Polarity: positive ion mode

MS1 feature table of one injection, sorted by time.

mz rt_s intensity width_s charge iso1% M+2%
517.459 904 4.3e1 6 - - -
443.348 904 3.9e1 8 - - -
790.604 904 3.9e1 9 - - -
151.958 904 3.4e1 4 - - -
616.595 904 3.3e1 7 - - -
153.957 904 3.2e1 8 - - -
494.475 905 1.0e2 10 - - -
424.382 905 7.9e1 5 - - -
518.473 905 7.3e1 10 - - -
510.509 905 6.2e1 6 - - -
596.621 905 5.1e1 4 - - -
354.934 905 3.6e1 3 - - -
510.499 905 7.4e1 5 - - -
366.328 905 6.6e1 12 1 31 -
554.568 905 4.6e1 3 - - -
636.653 905 4.4e1 11 - - -
505.453 905 4.2e1 6 - - -
438.399 906 9.1e1 13 - - -
335.282 906 7.5e1 8 - - -
578.566 906 7.3e1 6 1 42 -
540.453 906 6.2e1 20 - - -
464.429 906 6.1e1 15 - - -
560.528 906 5.7e1 14 - - -
590.565 906 5.2e1 4 - - -
425.374 906 4.4e1 5 - - -
453.793 906 4.2e1 8 - - -
486.406 906 3.9e1 11 - - -
580.583 906 5.9e1 5 - - -
616.480 906 5.4e1 16 - - -
497.481 906 5.3e1 5 - - -
475.413 906 5.2e1 11 - - -
507.474 906 5.0e1 21 - - -
174.962 906 4.6e1 5 - - -
546.508 907 6.8e1 10 - - -
445.344 907 5.4e1 4 - - -
480.461 907 1.1e2 22 - - -
572.452 907 8.9e1 12 - - -
542.447 907 7.9e1 5 - - -
396.349 907 6.7e1 4 - - -
450.409 907 5.6e1 16 - - -
422.387 907 5.5e1 6 - - -
628.516 907 5.4e1 6 - - -
456.464 907 5.3e1 21 - - -
530.474 908 6.3e1 7 - - -
149.027 908 4.6e1 17 - - -
286.910 908 3.8e1 14 - - -
747.577 908 3.5e1 9 - - -
572.464 908 8.1e1 4 - - -
550.538 908 7.0e1 6 - - -
241.890 908 6.6e1 6 - - -
468.395 908 5.5e1 6 - - -
642.521 908 4.6e1 7 - - -
435.377 908 3.7e1 12 - - -
526.550 908 3.3e1 4 - - -
409.364 908 3.2e1 13 - - -
295.897 908 3.1e1 6 - - -
533.497 909 5.2e1 7 - - -
436.395 909 5.1e1 6 - - -
443.343 909 4.5e1 4 - - -
513.418 909 4.0e1 3 - - -
433.361 909 3.2e1 7 - - -
508.497 909 1.0e2 3 - - -
622.631 909 6.4e1 7 1 54 -
154.991 909 6.0e1 5 - - -
620.633 909 5.0e1 3 - - -
646.645 909 4.5e1 6 - - -
499.407 909 4.3e1 7 - - -
563.550 909 3.4e1 4 - - -
570.480 910 1.1e2 5 1 51 -
746.577 910 6.5e1 45 - - -
554.578 910 6.3e1 9 - - -
544.486 910 5.2e1 4 - - -
466.438 910 1.2e2 13 - - -
548.520 910 8.8e1 5 - - -
424.374 910 8.6e1 12 - - -
478.447 910 7.7e1 9 - - -
495.474 910 7.1e1 14 - - -
485.398 910 6.5e1 22 - - -
527.452 910 5.0e1 3 - - -
286.912 910 4.6e1 5 - - -
511.497 910 4.3e1 5 - - -
459.361 910 3.9e1 3 - - -
546.514 911 7.4e1 7 - - -
401.292 911 6.9e1 10 - - -
282.283 911 5.8e1 12 - - -
502.452 911 4.8e1 6 - - -
511.513 911 4.4e1 4 - - -
463.411 911 4.3e1 9 - - -
543.461 911 4.2e1 8 - - -
302.901 911 3.6e1 5 - - -
496.494 911 1.1e2 7 - - -
576.554 911 6.7e1 12 - - -
659.532 911 5.0e1 7 - - -
760.590 911 4.7e1 14 - - -
525.525 911 4.4e1 7 - - -
448.392 911 3.4e1 6 - - -
804.618 911 3.4e1 2 - - -
410.360 912 1.0e2 23 - - -
588.562 912 6.1e1 10 - - -
467.444 912 5.4e1 8 - - -
703.558 912 4.5e1 8 - - -
434.373 912 3.8e1 9 - - -
662.674 912 3.7e1 10 - - -
427.395 912 3.7e1 11 - - -
635.638 912 3.2e1 3 - - -
526.447 912 1.1e2 8 - - -
510.504 912 9.0e1 5 - - -
604.589 912 6.3e1 8 - - -
379.310 912 4.7e1 9 - - -
489.419 912 4.4e1 6 - - -
473.360 912 4.4e1 5 - - -
511.415 912 3.8e1 9 - - -
287.899 912 3.4e1 8 - - -
676.684 912 3.3e1 9 - - -
606.598 913 7.3e1 6 - - -
464.426 913 6.9e1 6 - - -
602.579 913 5.3e1 4 - - -
436.386 913 4.9e1 4 - - -
117.964 913 3.6e1 28 - - -
633.628 913 3.2e1 4 - - -
761.584 913 3.1e1 5 - - -
526.442 913 1.2e2 48 1 41 -
115.969 913 7.9e1 46 - - -
552.556 913 7.6e1 12 - - -
571.480 913 7.0e1 8 - - -
408.372 913 5.9e1 37 - - -
535.513 913 5.2e1 6 - - -
531.477 913 4.9e1 6 - - -
790.595 913 4.7e1 7 - - -
636.639 913 4.3e1 8 - - -
514.448 913 3.7e1 3 - - -
137.969 913 3.6e1 46 - - -
551.551 913 3.6e1 8 - - -
580.591 914 7.0e1 6 - - -
481.459 914 6.9e1 23 - - -
465.412 914 6.6e1 7 - - -
533.484 914 6.0e1 5 - - -
408.365 914 5.9e1 7 - - -
672.538 914 5.1e1 4 - - -
437.387 914 5.0e1 12 - - -
616.473 914 4.0e1 5 - - -
499.403 914 3.9e1 5 - - -
605.603 914 3.4e1 3 - - -
159.975 914 3.1e1 10 - - -
466.430 914 1.2e2 5 - - -
578.567 914 7.5e1 5 - - -
568.574 914 4.9e1 3 - - -
462.403 914 4.6e1 7 - - -
465.425 914 4.3e1 5 - - -
463.402 914 4.3e1 3 - - -
183.970 914 4.3e1 5 - - -
518.478 915 9.2e1 26 - - -
497.486 915 6.4e1 4 - - -
554.458 915 6.3e1 7 - - -
632.614 915 5.6e1 11 - - -
491.443 915 5.1e1 19 - - -
616.589 915 5.0e1 5 - - -
349.283 915 3.9e1 5 - - -
579.587 915 3.1e1 5 - - -
113.019 915 1.2e2 44 - - -
112.521 915 1.1e2 52 - - -
243.890 915 9.0e1 44 - - -
504.462 915 8.5e1 5 - - -
335.283 915 8.1e1 7 - - -
241.889 915 7.8e1 16 - - -
521.496 915 6.8e1 9 - - -
490.445 915 6.6e1 7 - - -
485.388 915 5.7e1 5 - - -
101.013 915 5.1e1 44 - - -
313.917 915 4.8e1 4 - - -
615.491 915 4.6e1 4 - - -
624.655 915 4.5e1 4 - - -
513.415 915 4.1e1 4 - - -
407.343 915 3.3e1 5 - - -
480.459 916 1.2e2 21 - - -
438.395 916 9.1e1 8 - - -
470.478 916 7.4e1 21 - - -
608.616 916 6.9e1 9 - - -
451.397 916 5.5e1 7 - - -
174.966 916 4.4e1 14 - - -
111.282 916 4.2e1 26 - - -
660.652 916 3.9e1 14 - - -
114.019 916 3.6e1 42 - - -
415.310 916 3.6e1 9 - - -
100.963 916 3.5e1 10 - - -
256.919 916 3.3e1 10 - - -
111.329 916 3.1e1 13 - - -
100.015 916 8.7e1 44 - - -
580.587 916 7.9e1 5 - - -
475.409 916 5.7e1 10 - - -
477.423 916 5.5e1 7 - - -
545.491 916 4.9e1 6 - - -
473.388 916 4.4e1 3 - - -
565.560 916 4.0e1 6 - - -
474.408 916 3.5e1 9 - - -
506.477 917 1.2e2 22 - - -
542.448 917 9.1e1 11 - - -
498.506 917 6.6e1 9 - - -
245.885 917 4.8e1 16 - - -
447.376 917 4.5e1 8 - - -
599.514 917 4.4e1 3 - - -
302.905 917 3.6e1 6 - - -
550.543 917 8.7e1 13 - - -
495.478 917 7.6e1 7 - - -
284.917 917 7.3e1 44 - - -
672.548 917 7.3e1 8 - - -
396.345 917 7.2e1 13 - - -
669.307 917 6.6e1 8 - - -
618.608 917 6.4e1 9 - - -
519.472 917 5.7e1 17 - - -
610.644 917 5.3e1 16 - - -
559.506 917 4.7e1 16 - - -
525.533 917 4.6e1 4 - - -
589.563 917 3.5e1 5 - - -
592.585 918 7.5e1 10 1 53 -
493.462 918 7.0e1 10 - - -
543.467 918 6.6e1 4 - - -
454.444 918 6.4e1 7 - - -
165.995 918 6.3e1 32 - - -
549.526 918 5.7e1 8 - - -
383.224 918 5.6e1 7 - - -
394.351 918 4.5e1 15 - - -
660.519 918 4.3e1 8 - - -
397.351 918 4.2e1 11 - - -
442.444 918 4.1e1 5 - - -
258.898 918 3.3e1 4 - - -
730.563 918 3.3e1 8 - - -
471.487 918 3.1e1 7 - - -
572.463 918 9.8e1 6 - - -
516.463 918 6.3e1 26 - - -
443.346 918 5.2e1 6 - - -
659.524 918 5.1e1 6 - - -
646.625 918 4.7e1 2 - - -
555.458 918 4.5e1 4 - - -
156.996 918 4.4e1 33 - - -
605.594 918 3.6e1 6 - - -
492.463 919 1.1e2 31 - - -
423.357 919 6.7e1 9 - - -
523.506 919 6.4e1 11 - - -
540.552 919 6.3e1 12 - - -
475.416 919 6.2e1 6 - - -
634.630 919 6.0e1 6 - - -
507.472 919 5.8e1 5 - - -
354.940 919 3.9e1 18 - - -
674.664 919 3.8e1 3 - - -
174.962 919 3.6e1 19 - - -
409.372 919 3.6e1 5 - - -
509.491 919 8.5e1 7 - - -
584.497 919 8.3e1 19 - - -
366.322 919 6.6e1 6 - - -
527.437 919 6.4e1 7 - - -
441.356 919 5.6e1 4 - - -
459.360 919 5.2e1 8 - - -
632.633 919 4.9e1 7 - - -
163.995 919 4.4e1 35 - - -
626.575 919 3.9e1 5 - - -
553.561 919 3.3e1 6 - - -
349.300 919 3.2e1 3 - - -
632.624 920 6.5e1 16 - - -
549.518 920 5.9e1 4 - - -
499.412 920 5.3e1 7 - - -
592.273 920 5.0e1 7 - - -
357.262 920 4.9e1 3 - - -
567.577 920 4.5e1 4 - - -
651.688 920 3.2e1 4 - - -
506.482 920 1.2e2 6 - - -
158.973 920 6.7e1 6 - - -
371.105 920 6.4e1 6 - - -
154.993 920 5.8e1 4 - - -
453.421 920 5.7e1 10 - - -
511.509 920 5.1e1 10 - - -
595.606 920 4.8e1 3 - - -
650.662 920 3.8e1 4 - - -
377.326 920 3.4e1 5 - - -
338.344 920 3.3e1 16 - - -
511.403 920 3.3e1 6 - - -
542.459 921 9.1e1 6 - - -
608.609 921 6.2e1 6 - - -
101.511 921 5.9e1 42 - - -
537.528 921 5.8e1 4 - - -
581.578 921 4.7e1 4 - - -
703.549 921 4.4e1 4 - - -
338.350 921 4.3e1 19 - - -
140.964 921 3.5e1 11 - - -
372.108 921 3.3e1 6 - - -
834.626 921 3.2e1 15 - - -
113.968 921 1.1e2 55 - - -
141.989 921 1.0e2 11 - - -
142.995 921 8.5e1 29 - - -
516.457 921 7.0e1 5 - - -
241.892 921 6.7e1 10 - - -
313.911 921 5.8e1 10 - - -
561.521 921 5.3e1 4 - - -
591.574 921 4.4e1 4 - - -
411.369 921 4.4e1 3 - - -
431.341 921 3.2e1 7 - - -
746.587 922 6.7e1 3 - - -
636.648 922 6.5e1 3 - - -
616.477 922 6.3e1 11 - - -
533.492 922 5.9e1 9 - - -
505.462 922 5.5e1 4 - - -
380.333 922 5.3e1 3 - - -
391.290 922 4.2e1 5 - - -
642.510 922 3.9e1 4 - - -
434.378 922 3.7e1 11 - - -
471.362 922 3.3e1 4 - - -
594.600 922 8.0e1 24 - - -
450.412 922 5.7e1 13 - - -
568.204 922 3.2e1 5 - - -
481.459 923 8.3e1 7 - - -
504.456 923 7.7e1 3 - - -
146.987 923 7.6e1 17 - - -
512.525 923 6.1e1 12 - - -
421.360 923 5.5e1 9 - - -
517.455 923 5.4e1 13 - - -
502.442 923 5.2e1 4 - - -
621.630 923 5.0e1 5 - - -
410.355 923 9.8e1 12 - - -
592.583 923 8.6e1 3 - - -
489.422 923 4.5e1 3 - - -
566.570 924 8.6e1 5 - - -
512.423 924 8.4e1 7 - - -
574.546 924 8.1e1 8 - - -
606.613 924 7.6e1 7 - - -
636.642 924 6.2e1 4 - - -
503.437 924 5.8e1 12 - - -
790.613 924 4.6e1 4 - - -
435.379 924 4.3e1 9 - - -
442.438 924 3.9e1 8 - - -
282.284 924 3.8e1 17 - - -
483.393 924 3.5e1 5 - - -
185.992 924 3.4e1 5 - - -
678.263 924 3.3e1 11 - - -
529.441 924 8.2e1 11 - - -
494.821 924 6.0e1 29 - - -
379.311 924 6.0e1 11 - - -
600.468 924 5.9e1 5 - - -
547.512 924 5.8e1 17 - - -
650.672 924 5.1e1 4 - - -
397.344 924 4.8e1 8 - - -
656.609 924 4.8e1 7 - - -
393.326 924 3.4e1 5 - - -
540.456 925 9.9e1 19 - - -
438.394 925 8.4e1 2 - - -
618.607 925 7.9e1 7 - - -
571.490 925 6.8e1 4 - - -
659.523 925 5.1e1 6 - - -
433.364 925 4.2e1 5 - - -
354.299 925 3.6e1 4 - - -
604.594 925 7.5e1 10 - - -
554.571 925 7.2e1 7 - - -
558.508 925 7.1e1 10 - - -
540.561 925 7.0e1 6 - - -
519.478 925 6.9e1 12 - - -
411.367 925 5.4e1 5 - - -
596.628 925 5.3e1 3 - - -
451.393 925 5.2e1 6 - - -
585.503 925 4.9e1 4 - - -
518.477 926 1.0e2 18 - - -
490.443 926 7.3e1 23 - - -
544.493 926 7.2e1 20 - - -
443.343 926 6.2e1 11 - - -
636.661 926 5.9e1 7 - - -
475.405 926 5.8e1 6 - - -
483.481 926 5.7e1 8 - - -
491.434 926 5.7e1 4 - - -
594.606 926 8.4e1 4 - - -
493.458 926 7.8e1 11 - - -
624.645 926 5.1e1 11 - - -
462.400 926 4.6e1 6 - - -
630.488 926 4.2e1 8 - - -
419.334 926 3.9e1 4 - - -
224.993 926 3.2e1 7 - - -
423.362 927 8.0e1 8 - - -
145.960 927 6.9e1 26 - - -
513.421 927 5.5e1 9 - - -
415.306 927 4.2e1 9 - - -
287.899 927 4.1e1 11 - - -
368.319 927 3.6e1 6 - - -
555.582 927 3.2e1 4 - - -
507.476 927 8.3e1 12 - - -
497.491 927 7.5e1 9 - - -
401.298 927 6.6e1 7 - - -
453.794 927 5.8e1 10 - - -
491.445 927 5.4e1 11 - - -
473.375 927 5.2e1 5 - - -
662.662 927 5.1e1 8 - - -
437.387 927 4.8e1 4 - - -
300.903 927 4.6e1 20 - - -
140.967 927 4.0e1 15 - - -
553.455 927 3.5e1 4 - - -
611.647 927 3.4e1 6 - - -
541.567 927 3.4e1 5 - - -
299.900 927 3.2e1 4 - - -
464.426 928 7.3e1 21 - - -
588.557 928 7.1e1 12 - - -
499.412 928 5.9e1 14 - - -
158.966 928 5.0e1 14 - - -
541.459 928 4.8e1 15 - - -
555.472 928 4.3e1 8 - - -
